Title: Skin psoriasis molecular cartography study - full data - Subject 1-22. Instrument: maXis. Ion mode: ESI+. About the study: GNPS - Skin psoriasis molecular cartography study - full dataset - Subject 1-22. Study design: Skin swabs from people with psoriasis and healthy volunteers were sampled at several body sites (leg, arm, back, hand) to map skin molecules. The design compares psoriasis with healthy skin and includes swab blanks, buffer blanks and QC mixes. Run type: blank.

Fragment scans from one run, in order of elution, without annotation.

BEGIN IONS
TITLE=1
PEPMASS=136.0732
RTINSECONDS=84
136.0730 100
128.9393 5
117.0887 5
89.0598 5
END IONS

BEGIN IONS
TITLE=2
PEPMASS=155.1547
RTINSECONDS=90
155.1539 100
138.9875 2
137.1096 2
137.0852 2
137.0613 7
136.9679 2
136.9512 2
136.1139 1
136.0757 2
128.1206 2
121.0674 2
118.9414 3
110.8948 1
110.0601 3
109.0988 4
109.0774 3
97.0652 3
93.0696 2
END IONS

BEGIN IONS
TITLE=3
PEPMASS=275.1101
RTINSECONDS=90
275.1112 100
273.1673 15
273.0971 4
258.8816 3
257.2447 3
257.1178 3
256.1273 3
256.0364 3
241.0731 4
223.1289 3
217.1040 5
210.0748 3
204.1247 3
201.1585 3
200.9736 3
198.0970 3
186.0926 4
160.1317 7
159.1250 3
151.1541 3
140.1059 5
139.1107 3
137.0955 4
137.0552 3
122.0537 3
109.0660 3
107.0874 3
95.0847 3
END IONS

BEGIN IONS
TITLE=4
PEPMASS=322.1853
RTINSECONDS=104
322.1860 100
305.1065 3
304.2343 3
304.1580 5
303.2112 4
303.1236 4
287.1415 4
277.1847 7
276.1803 32
262.1727 5
258.1752 4
241.0573 4
241.0193 6
234.0810 4
230.1416 14
218.1361 6
217.0813 4
209.0784 3
185.0903 3
184.1333 21
172.1358 15
154.1205 10
154.0895 4
136.1088 3
127.0914 3
127.0714 4
123.0824 4
111.1212 4
END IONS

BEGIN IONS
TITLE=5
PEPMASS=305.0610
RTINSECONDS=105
305.0638 100
303.2871 7
289.1062 8
289.0519 6
285.0413 8
279.0769 17
268.9964 7
246.0988 9
235.0839 14
228.0327 9
225.0384 6
217.0683 7
204.1279 6
188.9598 7
187.0872 9
181.0510 9
179.0418 10
177.1644 7
177.0387 14
172.0986 8
169.0369 8
160.0927 7
156.0326 7
151.0276 13
126.0315 10
114.0587 8
95.0828 8
90.0601 9
END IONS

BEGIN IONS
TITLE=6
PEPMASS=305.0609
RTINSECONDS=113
305.0612 100
303.1038 27
292.1607 9
288.1015 9
286.1287 13
269.2219 14
260.1398 10
249.0875 11
247.0997 14
244.1283 17
243.0868 10
233.0049 11
226.0334 10
219.0866 14
214.1452 10
200.0097 10
185.0811 10
182.1183 10
175.0394 10
169.0449 12
165.0849 10
157.0605 10
155.0864 10
154.0803 16
147.1141 24
114.0611 12
112.0643 9
107.0766 14
END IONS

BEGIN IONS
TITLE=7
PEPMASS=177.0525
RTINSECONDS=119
177.0534 100
167.0423 17
161.0967 13
161.0813 14
155.0250 7
151.0739 9
149.1389 14
143.0716 11
142.0958 8
141.9574 10
141.0955 11
139.0328 14
132.9770 11
131.9819 8
113.9683 13
107.0496 10
101.0588 15
END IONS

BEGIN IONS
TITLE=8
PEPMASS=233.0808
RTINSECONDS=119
233.0781 100
225.0965 4
221.0382 7
217.1400 9
217.1086 35
215.1578 6
215.1198 9
215.0940 4
200.0653 7
199.0983 12
196.1068 6
191.0488 4
189.0157 4
181.0885 10
175.1411 4
174.1141 6
163.0736 19
162.0575 6
152.0765 4
148.9878 4
140.1482 5
139.0702 5
135.0812 5
134.0924 5
127.0469 6
124.0599 4
119.0838 5
100.0704 6
END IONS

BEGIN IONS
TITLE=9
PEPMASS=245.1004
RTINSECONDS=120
245.0994 100
243.1875 2
238.1180 2
228.1358 2
227.0899 2
211.1327 2
200.1330 2
199.9303 2
199.1148 3
194.0415 2
191.0778 2
187.1005 2
175.0744 3
169.1012 2
166.1306 2
158.1179 4
157.0832 2
153.0888 2
153.0602 2
135.0804 2
127.1115 2
123.1163 2
123.0470 2
119.0858 2
119.0458 2
103.1070 2
102.0893 2
99.0434 2
END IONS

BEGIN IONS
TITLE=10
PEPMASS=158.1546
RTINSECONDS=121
158.1532 100
141.0891 29
140.1089 6
139.0663 6
131.9767 8
111.0796 7
99.0785 10
81.0700 6
END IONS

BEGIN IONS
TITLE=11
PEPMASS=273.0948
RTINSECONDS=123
273.0966 100
271.1635 13
271.1122 7
257.2393 10
257.1011 8
256.1005 7
254.1358 9
253.2165 7
242.0806 6
239.0813 9
237.1127 7
232.1161 8
231.1068 7
227.0166 7
217.0180 8
212.1349 7
209.0828 9
205.1198 7
203.1028 8
194.0958 11
191.0875 7
185.0885 7
179.0708 10
170.1161 7
163.0590 7
124.0640 12
121.1041 7
111.0728 6
END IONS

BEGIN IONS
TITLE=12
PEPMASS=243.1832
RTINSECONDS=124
243.1833 100
227.0168 6
226.1596 7
225.1112 8
225.0782 7
224.0967 8
224.0577 6
207.1378 5
198.1806 5
197.1666 5
197.0505 5
184.1757 8
183.1012 6
179.1059 5
169.0881 5
165.0889 13
165.0164 5
163.0745 7
161.0965 12
147.0773 5
129.0883 6
128.1068 7
123.1151 29
123.0747 5
117.0708 5
115.0958 7
102.0910 53
85.0862 6
END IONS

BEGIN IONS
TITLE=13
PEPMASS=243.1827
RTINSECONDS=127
243.1817 68
227.0947 4
225.1100 4
209.0809 4
209.0112 3
207.1421 2
198.1453 2
198.1044 3
184.1675 3
182.1231 2
180.1238 2
180.1109 2
171.1140 2
166.0942 2
161.0972 4
159.1184 3
155.1019 2
141.1232 3
137.0956 5
128.1061 4
127.1160 3
123.1175 29
121.0665 4
110.0670 3
102.0909 100
101.0605 3
97.0709 3
84.0828 3
END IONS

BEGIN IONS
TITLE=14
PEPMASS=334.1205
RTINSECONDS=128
334.1198 100
287.1130 3
276.1142 9
275.1114 83
149.0609 6
END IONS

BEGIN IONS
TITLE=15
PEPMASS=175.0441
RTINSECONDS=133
175.0451 100
164.0473 5
163.0284 4
160.0708 7
159.1028 5
157.0872 11
156.1050 5
156.0746 3
155.0473 27
153.0459 14
151.0243 4
146.0426 90
142.0871 4
141.0922 6
139.0672 6
138.0970 4
133.0375 10
128.1063 6
115.0080 5
104.0678 5
100.1079 5
END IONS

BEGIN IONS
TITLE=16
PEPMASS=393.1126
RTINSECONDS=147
393.1126 100
391.2127 7
391.1613 26
391.1258 9
388.8766 8
383.1693 6
378.1885 6
375.1609 11
367.1455 7
349.1166 8
348.1913 6
335.0999 10
324.1592 6
323.1859 7
319.1312 6
292.1110 6
291.1160 7
279.1089 6
278.1077 6
228.0948 6
211.1243 6
202.0800 6
192.0942 6
187.1075 8
177.1113 8
173.0786 6
143.1249 6
115.0865 6
END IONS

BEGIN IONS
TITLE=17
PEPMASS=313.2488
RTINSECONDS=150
313.2487 100
297.1956 2
296.2292 4
296.1943 2
295.1339 2
294.1189 2
272.1628 1
255.1277 2
252.1728 1
248.1350 2
241.1635 4
240.1590 15
221.1190 1
216.1515 2
209.1143 3
205.1053 2
191.0946 4
174.1164 2
149.0587 25
148.9707 1
128.1128 1
123.1165 6
121.0489 1
112.0982 2
105.0315 3
103.0369 2
93.0690 1
84.0820 4
END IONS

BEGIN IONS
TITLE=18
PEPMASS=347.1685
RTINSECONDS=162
347.1684 100
290.1656 1
289.1620 10
289.1220 1
275.1476 1
END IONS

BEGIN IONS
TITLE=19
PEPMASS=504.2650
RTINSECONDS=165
504.2643 100
502.3009 17
501.2716 21
498.4929 16
489.2872 14
488.2742 30
487.1782 14
474.1961 16
469.2297 23
467.1589 20
439.2279 17
434.0575 14
401.1138 15
367.1965 16
363.1315 14
337.1085 17
305.1602 15
259.1031 15
251.1179 16
247.1018 23
245.1431 15
235.1164 18
228.0624 15
216.1162 18
198.1233 15
174.0830 14
153.0925 15
129.0556 22
END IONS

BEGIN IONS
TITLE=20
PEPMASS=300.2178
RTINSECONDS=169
300.2167 58
298.1752 2
282.1999 4
281.1947 16
243.1183 3
229.1125 2
226.1065 13
225.1528 4
225.1031 100
222.1154 3
209.0978 2
208.0593 17
198.1088 3
197.1086 19
188.0155 2
183.0934 2
182.0118 2
180.0769 3
170.0978 3
165.1136 4
153.0634 2
132.0444 29
124.1258 2
123.1165 4
122.0504 2
117.0904 4
106.0649 32
77.0218 4
END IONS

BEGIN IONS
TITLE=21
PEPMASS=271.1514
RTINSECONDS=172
271.1518 100
254.1412 1
235.1004 1
217.1222 1
213.1128 2
193.1268 1
129.0913 1
111.0798 1
85.0288 1
END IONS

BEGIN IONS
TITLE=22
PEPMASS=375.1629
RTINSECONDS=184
375.1630 100
373.2181 1
373.1908 1
373.1595 1
359.1458 1
356.1888 1
341.1532 1
339.0981 1
317.1561 5
316.1556 1
304.1469 4
303.1421 24
275.1194 1
273.1266 1
255.1184 1
248.2278 1
215.1273 1
209.0603 1
208.0597 2
195.1231 1
153.1329 1
153.0630 1
152.0993 1
140.1419 1
133.0868 1
130.0464 1
103.0370 1
88.0411 1
END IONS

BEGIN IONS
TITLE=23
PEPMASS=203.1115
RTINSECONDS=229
203.1121 100
201.1590 2
194.1061 4
191.0598 6
189.0441 2
187.1383 2
187.0970 4
184.1267 3
181.0598 8
178.9595 2
177.0480 2
175.0885 3
174.0900 52
173.0748 3
173.0472 2
169.1308 2
159.0325 2
154.0772 9
153.0675 3
139.0702 2
136.0602 3
134.0608 2
133.0571 3
133.0107 2
125.0538 4
124.0421 2
112.9874 2
96.9952 2
END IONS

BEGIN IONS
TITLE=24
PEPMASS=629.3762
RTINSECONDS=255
629.3708 12
627.3824 13
513.2913 14
473.2553 44
455.2440 12
429.2411 13
427.2541 12
399.2600 14
385.2133 14
357.1468 20
313.1856 13
291.2184 14
283.1758 13
235.1169 16
233.1723 24
209.1009 15
201.1478 13
191.0927 17
189.1112 16
177.1092 15
175.1328 36
158.1241 26
157.1223 33
133.0879 44
131.0713 100
117.0927 35
103.0384 56
99.0797 29
END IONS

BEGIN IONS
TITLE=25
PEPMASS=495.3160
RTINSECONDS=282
481.3035 2
305.1959 3
247.1567 9
190.1158 3
189.1115 22
175.1353 7
157.1226 5
149.0780 2
133.0848 4
132.0735 5
131.0702 100
117.0916 7
115.0749 8
103.0758 11
103.0382 3
END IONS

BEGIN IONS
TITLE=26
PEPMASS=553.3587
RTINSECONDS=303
550.3611 4
539.3803 6
371.1248 4
305.1968 3
295.1042 4
251.1826 2
247.1554 19
231.1603 4
215.1641 3
191.1283 2
190.1156 5
189.1119 34
177.1108 2
175.1338 12
173.1181 3
157.1225 6
149.0787 3
132.0732 7
131.0702 100
117.0909 11
117.0568 2
115.0750 12
103.0740 7
99.0799 3
END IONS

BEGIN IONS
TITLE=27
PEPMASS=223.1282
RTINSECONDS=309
223.1291 100
210.0699 2
209.0692 9
206.1207 4
204.0982 3
203.0979 3
202.1043 79
201.1499 3
195.1185 2
191.0634 6
178.1336 2
175.1077 5
174.0925 11
173.0490 5
171.1871 2
169.0356 2
154.0633 3
149.1330 3
149.0123 2
145.0633 4
144.0680 3
133.0496 2
133.0154 3
121.1046 3
105.0734 2
97.0653 3
END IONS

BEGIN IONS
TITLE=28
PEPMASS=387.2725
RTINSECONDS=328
387.2722 100
385.2561 14
364.1189 2
351.2263 1
347.1861 1
343.2041 1
305.1913 1
277.1108 1
275.1275 1
253.1676 1
251.1536 1
235.1586 1
233.1779 1
229.0138 1
225.0889 1
219.1043 1
215.0710 1
197.0957 1
193.0445 1
192.1331 2
182.1100 1
172.0622 1
144.1372 1
133.0830 1
131.0689 1
117.0883 1
103.0715 1
103.0358 1
END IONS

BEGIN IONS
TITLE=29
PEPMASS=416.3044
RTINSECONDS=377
367.2708 5
349.2556 5
309.2253 3
292.2226 3
291.2162 12
234.1774 5
233.1752 34
231.1587 2
204.1540 5
176.1356 7
175.1326 77
157.1227 4
146.1107 3
135.1008 5
118.0942 7
117.0906 100
115.0768 7
101.0956 4
99.0809 5
END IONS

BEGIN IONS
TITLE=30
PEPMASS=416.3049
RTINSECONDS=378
407.2986 3
367.2687 4
349.2580 4
309.2255 2
292.2180 2
291.2174 10
251.1858 3
234.1766 4
233.1746 41
204.1526 2
193.1431 2
176.1347 4
175.1322 70
146.1108 4
135.1002 2
118.0940 6
117.0907 100
115.0749 6
108.0854 2
101.0955 3
99.0796 7
END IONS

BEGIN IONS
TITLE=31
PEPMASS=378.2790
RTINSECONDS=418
368.2631 2
367.2674 5
349.2517 5
309.2258 4
292.2155 3
291.2120 6
251.1844 3
233.1747 34
215.1662 2
176.1360 7
175.1335 64
173.1152 3
159.1363 4
158.1251 5
157.1226 28
135.0999 2
118.0957 6
117.0901 100
116.0812 3
115.0754 21
101.0970 5
99.0807 30
97.0659 4
81.0691 2
END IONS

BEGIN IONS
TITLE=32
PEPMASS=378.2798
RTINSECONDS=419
367.2687 3
349.2575 4
309.2271 4
291.2171 11
251.1849 3
234.1805 5
233.1765 29
176.1367 6
175.1331 53
159.1376 2
158.1257 3
157.1225 25
135.1026 5
118.0933 8
117.0910 100
115.0752 17
101.0952 2
100.0833 2
99.0805 23
97.0649 2
81.0698 4
END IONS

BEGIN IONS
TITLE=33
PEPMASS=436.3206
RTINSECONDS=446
407.3007 3
367.2689 3
349.2548 3
309.2282 3
292.2191 2
291.2186 13
234.1758 9
233.1747 39
215.1646 4
176.1370 7
175.1325 68
173.1168 3
159.1362 3
158.1246 4
157.1217 43
135.1008 8
118.0941 11
117.0908 100
115.0750 23
101.0976 7
100.0834 3
99.0803 40
87.0436 3
81.0700 3
END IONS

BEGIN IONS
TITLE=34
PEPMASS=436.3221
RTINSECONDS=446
367.2710 2
349.2592 7
291.2177 10
234.1801 4
233.1755 32
215.1658 5
176.1378 7
175.1328 72
173.1180 2
158.1264 6
157.1223 42
135.1031 5
118.0943 9
117.0912 100
116.0789 3
115.0760 18
101.0957 5
100.0844 4
99.0805 38
97.0636 3
81.0694 2
END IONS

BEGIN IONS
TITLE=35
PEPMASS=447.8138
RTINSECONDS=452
429.2851 10
425.3122 4
411.2736 5
371.2401 10
353.2296 4
349.2587 6
309.2257 4
295.1878 5
292.2201 4
291.2161 16
273.2056 5
234.1783 9
233.1752 40
215.1648 23
206.1397 8
176.1366 6
175.1328 69
159.1354 4
158.1257 13
157.1225 100
135.1017 4
118.0944 8
117.0905 91
115.0754 22
101.0956 15
100.0828 6
99.0797 70
81.0305 20
END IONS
